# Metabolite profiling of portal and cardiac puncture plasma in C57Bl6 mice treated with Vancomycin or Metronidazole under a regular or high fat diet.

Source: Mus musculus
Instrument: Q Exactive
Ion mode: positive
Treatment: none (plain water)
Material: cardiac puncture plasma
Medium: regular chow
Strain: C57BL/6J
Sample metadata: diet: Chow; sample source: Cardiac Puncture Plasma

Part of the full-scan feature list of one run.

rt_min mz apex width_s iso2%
6.21 474.202 1.7e6 3 -
6.21 227.058 7.2e5 1 -
6.21 354.135 8.7e5 2 -
6.22 78.045 1.7e6 2 -
6.22 78.044 6.5e5 2 -
6.23 77.037 7.3e5 3 -
6.23 123.060 6.3e5 2 -
6.24 230.043 2.0e6 5 -
6.24 77.037 1.6e6 2 -
6.24 91.053 1.1e6 3 -
6.24 159.990 2.2e6 3 -
6.25 144.080 2.1e6 2 -
6.25 107.048 9.3e5 2 -
6.25 160.050 8.9e5 4 -
6.25 639.968 1.4e6 5 -
6.25 120.056 8.1e5 3 -
6.26 123.060 1.0e6 2 -
6.26 159.931 7.6e5 2 -
6.26 118.064 3.0e6 4 -
6.26 208.042 2.5e6 2 -
6.27 398.030 1.7e6 2 -
6.27 131.060 6.2e5 2 -
6.27 454.075 2.1e6 3 -
6.28 332.060 1.4e6 2 -
6.29 354.135 8.8e5 1 -
6.29 309.178 9.9e5 2 -
6.29 204.091 9.7e5 1 -
6.29 218.063 8.2e5 1 -
6.30 167.047 1.6e6 3 -
6.30 501.063 1.5e6 2 -
6.30 127.021 1.5e6 3 -
6.30 376.048 1.0e6 2 -
6.30 523.045 7.0e5 2 -
6.30 127.019 6.2e5 3 -
6.30 221.090 5.9e5 2 -
6.30 272.256 2.2e6 3 -
6.30 108.011 1.7e6 4 -
6.30 626.075 6.4e5 1 -
6.30 112.050 5.3e5 2 -
6.30 211.062 5.1e5 1 -
6.31 527.293 1.4e6 3 -
6.31 151.096 7.3e5 12 -
6.31 333.124 5.8e5 2 -
6.31 466.326 3.6e5 1 -
6.31 773.070 3.4e5 1 -
6.31 327.144 3.1e5 2 -
6.31 144.981 1.1e6 12 -
6.31 158.026 1.0e6 19 -
6.31 146.979 7.6e5 8 -
6.31 273.017 5.6e5 3 -
6.31 149.999 5.2e5 2 -
6.31 319.109 4.8e5 3 -
6.31 195.122 1.1e6 12 -
6.31 198.184 5.3e5 20 -
6.31 467.295 5.0e5 3 -
6.31 427.263 2.3e5 2 -
6.32 143.048 2.8e5 2 -
6.32 502.290 2.5e6 3 -
6.32 130.158 8.6e5 8 -
6.32 286.272 6.4e5 3 -
6.32 124.086 5.0e5 6 -
6.32 204.006 2.4e5 1 -
6.32 341.081 2.1e5 2 -
6.33 169.985 8.6e5 3 -
6.33 162.075 2.6e5 2 -
6.33 528.307 2.4e5 1 -
6.33 167.080 2.0e5 2 -
6.33 83.060 4.7e5 13 -
6.33 331.121 4.0e5 3 -
6.33 256.174 2.3e5 8 -
6.33 230.063 2.1e5 6 -
6.34 100.075 2.5e5 5 -
6.34 100.111 2.4e5 3 -
6.34 123.091 2.0e5 5 -
6.34 173.164 8.6e5 3 -
6.34 457.310 6.5e5 3 -
6.34 257.093 4.8e5 3 -
6.34 199.041 4.4e5 3 -
6.34 240.179 3.2e5 5 -
6.34 451.087 3.1e5 3 -
6.34 510.353 3.0e5 2 -
6.34 196.153 1.9e5 2 -
6.35 140.999 3.2e5 18 -
6.35 139.122 2.3e5 5 -
6.35 80.020 2.1e5 6 -
6.35 132.101 5.0e5 4 -
6.35 141.065 2.8e5 3 -
6.35 90.976 2.1e5 2 -
6.35 327.065 1.2e6 4 -
6.35 605.919 3.1e5 3 -
6.35 143.081 2.4e5 4 -
6.35 171.185 2.3e5 10 -
6.36 438.295 4.3e5 3 -
6.36 476.303 1.7e6 4 -
6.36 104.061 5.9e5 1 -
6.36 349.119 2.6e5 2 -
6.37 423.268 2.0e6 3 -
6.37 173.077 2.9e5 8 -
6.37 220.107 2.4e5 3 -
6.37 387.081 2.4e5 6 -
6.37 130.060 2.1e5 3 -
6.38 183.068 7.1e5 3 -
6.38 548.272 4.9e5 2 -
6.39 204.039 1.1e6 4 -
6.39 481.259 2.4e5 3 -
6.39 255.078 2.1e5 2 -
6.39 160.075 2.8e6 3 -
6.39 455.331 4.4e5 3 -
6.39 221.090 4.0e5 3 -
6.39 175.086 3.8e5 3 -
6.39 426.081 3.8e5 4 -
6.39 191.081 2.6e5 2 -
6.39 717.459 2.1e5 3 -
6.40 177.101 1.5e6 3 -
6.40 121.064 1.0e6 3 -
6.40 394.182 2.6e5 5 -
6.40 281.111 1.7e6 3 -
6.40 104.061 7.9e5 3 -
6.40 138.090 5.7e5 3 -
6.40 103.053 3.5e5 4 -
6.40 102.102 2.9e5 3 -
6.40 296.093 2.4e5 3 -
6.40 560.323 1.8e6 5 -
6.40 626.121 8.7e5 3 9
6.40 217.103 3.0e5 7 -
6.40 220.062 2.6e5 4 -
6.40 524.272 2.3e5 2 -
6.40 514.610 2.3e5 3 -
6.40 427.074 2.3e5 4 -
6.41 204.044 1.5e6 2 -
6.41 121.087 3.7e5 6 -
6.41 128.081 3.5e5 1 -
6.41 504.305 6.1e5 3 -
6.41 565.279 5.9e5 5 -
6.41 193.096 4.0e5 3 -
6.41 496.373 2.0e5 1 -
6.42 425.078 2.2e6 5 -
6.42 207.146 3.6e5 3 -
6.42 480.306 2.6e6 3 -
6.43 258.190 6.0e5 3 -
6.43 648.374 2.0e5 2 -
6.44 205.096 4.9e5 2 -
6.44 244.225 3.0e5 3 -
6.44 246.015 9.9e5 6 -
6.44 204.040 5.1e5 2 -
6.44 122.096 4.0e5 11 -
6.44 468.305 2.4e5 3 -
6.44 318.179 1.9e5 2 -
6.44 264.050 1.4e6 3 8
6.44 308.192 3.9e5 3 -
6.45 272.231 6.6e5 3 -
6.45 492.213 2.0e5 2 -
6.45 711.266 3.1e5 2 -
6.45 160.107 2.0e5 3 -
6.45 184.063 1.9e5 3 -
6.46 315.135 8.1e5 3 -
6.46 500.272 6.2e5 4 -
6.46 124.086 4.4e5 6 -
6.46 768.545 1.9e5 3 -
6.46 385.376 5.2e5 4 -
6.47 121.083 3.5e5 1 -
6.47 315.226 3.2e5 3 -
6.47 220.135 3.0e5 4 -
6.47 786.458 2.7e5 3 -
6.47 443.294 2.5e6 4 -
6.47 441.279 8.4e5 3 -
6.48 468.342 2.0e5 2 -
6.48 762.459 1.5e6 2 11
6.48 476.271 1.3e6 3 -
6.48 121.083 2.6e5 1 -
6.48 86.096 2.0e5 3 -
6.48 347.134 2.9e5 2 -
6.49 77.293 8.8e5 3 -
6.49 661.313 6.5e5 3 -
6.49 683.293 3.4e5 3 -
6.49 91.053 3.0e5 2 -
6.50 354.145 3.0e5 4 -
6.50 367.268 3.9e5 5 -
6.50 264.193 3.5e5 1 -
6.51 90.275 4.2e5 3 -
6.51 757.451 2.0e5 4 -
6.51 214.655 3.1e5 4 -
6.51 373.123 2.7e5 2 -
6.51 159.991 2.4e5 4 -
6.52 353.142 1.1e6 5 -
6.52 156.137 2.5e5 3 -
6.52 114.091 2.1e5 7 -
6.52 171.148 2.2e6 4 -
6.52 128.106 7.5e5 4 -
6.52 100.111 4.6e5 3 -
6.52 214.154 1.2e6 5 -
6.52 156.101 8.9e5 6 -
6.52 106.823 6.0e5 6 -
6.52 146.153 2.6e5 3 -
6.53 254.196 2.9e5 3 -
6.53 86.096 2.4e5 2 -
6.53 123.091 2.0e5 5 -
6.54 272.206 1.7e6 5 -
6.54 163.132 7.6e5 20 -
6.54 193.149 2.6e5 3 -
6.54 102.127 1.3e6 20 -
6.54 101.070 7.4e5 6 -
6.54 239.147 2.9e5 6 -
6.54 86.096 2.4e5 1 -
6.55 399.305 1.9e6 3 -
6.55 394.182 1.5e6 5 -
6.55 173.077 2.3e5 3 -
6.55 115.069 1.5e6 1 -
6.55 90.976 4.2e5 5 -
6.55 236.185 3.0e5 2 -
6.56 204.044 5.9e5 1 -
6.56 158.153 2.6e5 4 -
6.56 171.185 2.4e5 5 -
6.56 204.039 2.7e5 4 -
6.57 396.179 6.0e5 5 -
6.57 200.073 5.9e5 3 -
6.57 201.068 3.7e5 2 -
6.57 467.292 3.4e5 3 -
6.57 357.345 2.2e5 2 -
6.58 115.062 8.7e5 3 -
6.58 282.227 2.8e5 3 -
6.58 520.330 1.3e6 4 3
6.58 249.105 6.9e5 2 -
6.58 289.045 4.5e5 3 -
6.58 86.071 4.2e5 3 -
6.58 456.402 3.4e5 2 -
6.58 489.223 2.3e5 2 -
6.59 354.182 1.3e6 3 6
6.59 790.603 1.2e6 3 13
6.59 160.132 5.6e5 3 -
6.59 291.043 2.2e5 3 -
6.59 609.304 2.1e5 3 -
6.59 376.164 1.9e5 3 -
6.59 245.184 3.2e5 4 -
6.60 173.070 2.4e6 2 -
6.60 454.386 4.0e5 3 -
6.60 604.350 1.2e6 5 9
6.60 411.305 4.0e5 3 -
6.60 766.603 3.2e5 3 -
6.61 766.567 2.0e6 3 -
6.61 280.073 4.0e5 3 -
6.61 764.551 3.3e5 4 -
6.61 415.300 1.2e6 3 -
6.61 130.097 3.6e5 3 -
6.62 89.617 4.2e5 2 -
6.63 794.597 1.7e6 5 -
6.63 86.948 1.3e6 1 -
6.63 87.060 5.7e5 1 -
6.63 797.579 7.6e5 4 -
6.63 427.386 3.3e5 3 -
6.63 89.615 2.3e5 2 -
6.63 448.339 1.9e5 3 -
6.65 792.581 1.7e6 4 -
6.65 796.576 1.7e6 3 -
6.65 146.091 6.3e5 3 -
6.65 792.545 6.4e5 3 -
6.65 794.559 4.8e5 4 -
6.65 796.612 6.3e5 5 -
6.66 87.061 2.2e6 3 -
6.66 87.060 1.7e6 2 -
6.66 159.091 5.6e5 3 -
6.66 195.638 3.6e5 3 -
6.67 86.724 4.0e5 3 -
6.67 768.582 3.0e6 3 -
6.67 234.068 2.8e6 3 6
6.67 428.371 1.3e6 3 4
6.67 86.726 6.3e5 3 -
6.68 768.546 5.8e5 3 -
6.68 778.531 5.3e5 4 -
6.68 798.591 6.9e5 3 -
6.68 329.314 2.0e5 2 -
6.69 87.061 1.3e6 1 -
6.69 412.289 2.8e5 3 -
6.69 87.174 1.9e6 3 -
6.69 87.285 9.0e5 3 -
6.69 742.569 8.5e5 3 -
6.69 87.509 2.7e6 3 -
6.69 87.508 2.1e6 3 -
6.69 87.172 1.2e6 2 -
6.69 196.646 5.0e5 2 -
6.69 87.619 4.4e5 3 -
6.69 301.119 2.9e5 3 -
6.70 117.065 3.5e5 3 -
6.70 196.897 1.9e5 2 -
6.70 84.282 1.7e6 1 -
6.70 770.595 5.8e5 6 -
6.70 84.505 2.7e5 1 -
6.71 770.561 1.2e6 4 -
6.71 84.393 1.0e6 1 -
6.71 787.520 4.4e5 3 -
6.71 87.622 4.0e5 3 -
6.72 209.091 3.8e5 3 -
6.72 399.355 2.7e5 3 -
6.73 84.059 2.8e5 6 -
6.73 424.339 1.1e6 4 -
6.73 84.505 7.8e5 5 -
6.73 184.072 1.5e6 11 -
6.73 84.058 2.1e5 5 -
6.74 84.507 2.9e6 5 -
6.74 84.619 1.2e6 5 -
6.74 84.617 6.0e5 6 -
6.74 189.639 9.4e5 5 -
6.74 270.216 3.2e5 2 -
6.74 159.993 2.1e5 3 -
6.74 124.999 2.0e5 3 -
6.75 189.889 3.6e5 5 -
6.76 84.730 2.7e5 4 -
6.77 190.142 1.9e5 3 -
6.77 763.589 2.3e6 6 -
6.77 759.636 1.3e6 5 -
6.77 425.284 3.5e5 3 -
6.78 746.562 2.0e6 4 -
6.78 380.253 2.6e5 4 -
6.78 778.528 2.0e5 2 -
6.78 744.583 2.2e6 3 -
6.78 764.597 4.6e5 4 -
6.78 769.551 3.2e5 3 -
6.78 761.651 2.5e5 5 -
6.78 134.026 2.0e5 3 -
6.79 81.393 3.0e5 3 -
6.79 746.599 2.6e6 3 12
6.79 564.355 7.9e5 3 -
6.79 755.532 2.7e5 3 -
6.80 718.568 5.8e5 3 -
6.80 748.575 4.8e5 4 -
6.80 770.053 3.1e5 2 -
6.80 716.553 3.0e5 2 -
6.80 398.323 1.4e6 3 -
6.80 81.616 8.8e5 3 -
6.80 206.091 8.4e5 3 -
6.80 81.615 5.6e5 2 -
6.80 754.529 3.4e5 4 -
6.80 781.045 2.7e5 6 -
6.80 81.727 2.1e5 3 -
6.81 234.097 6.7e5 3 -
6.81 427.300 5.7e5 12 -
6.81 232.081 5.6e5 3 -
6.81 774.555 4.5e5 3 -
6.81 81.728 3.4e5 3 -
6.81 187.021 2.7e5 23 -
6.81 690.537 1.9e5 2 -
6.81 720.547 9.6e5 3 10
6.81 228.073 4.8e5 3 -
6.81 782.052 2.5e5 2 -
6.82 648.375 1.5e6 4 10
6.82 369.283 5.3e5 2 -
6.82 140.999 2.7e5 2 -
6.82 275.115 2.0e5 3 -
6.82 126.054 2.0e5 11 -
6.82 720.583 1.6e6 4 11
6.82 88.075 3.4e5 3 -
6.82 768.543 2.0e5 4 -
6.82 706.532 1.6e6 3 12
6.82 128.130 8.2e5 1 -
6.82 301.282 7.4e5 3 -
6.82 254.063 2.5e5 3 -
6.83 347.139 8.6e5 3 -
6.83 371.324 8.2e5 3 -
6.83 252.180 4.3e5 4 -
6.83 653.330 3.0e5 3 -
6.83 176.070 2.1e5 4 -
6.83 173.129 1.2e6 1 -
6.83 393.306 5.0e5 3 -
6.83 396.308 5.0e5 3 -
6.83 369.121 2.9e5 4 -
6.84 272.206 1.2e6 3 -
6.84 213.062 5.7e5 5 -
6.84 204.044 2.6e5 7 -
6.84 128.130 2.9e6 1 -
6.84 191.080 7.7e5 4 -
6.84 101.070 6.9e5 5 -
6.84 193.096 6.5e5 3 -
6.84 81.017 4.3e5 28 -
6.84 114.066 2.7e5 10 -
6.85 151.096 3.3e5 11 -
6.85 173.129 3.0e6 1 -
6.85 144.981 1.4e6 4 54
6.85 131.048 3.2e5 4 -
6.86 210.049 1.7e6 4 -
6.86 149.059 5.0e5 4 -
6.86 221.091 4.2e5 3 -
6.86 776.571 3.3e5 4 -
6.86 172.123 2.4e5 3 -
6.86 352.068 2.3e5 4 -
6.86 167.083 2.2e5 4 -
6.86 190.085 2.0e5 3 -
6.87 384.094 2.2e5 3 -
6.87 127.124 1.0e6 3 -
6.87 218.099 1.1e6 3 -
6.88 130.158 1.1e6 4 -
6.88 370.292 1.0e6 3 -
6.88 195.122 5.9e5 34 -
6.88 116.143 2.0e5 4 -
6.88 372.308 1.5e6 3 -
6.88 101.070 7.0e5 1 -
6.88 88.112 4.7e5 4 -
6.89 171.148 9.9e5 2 -
6.89 382.292 6.4e5 3 -
6.89 239.147 2.2e5 10 -
6.90 83.060 3.6e5 11 -
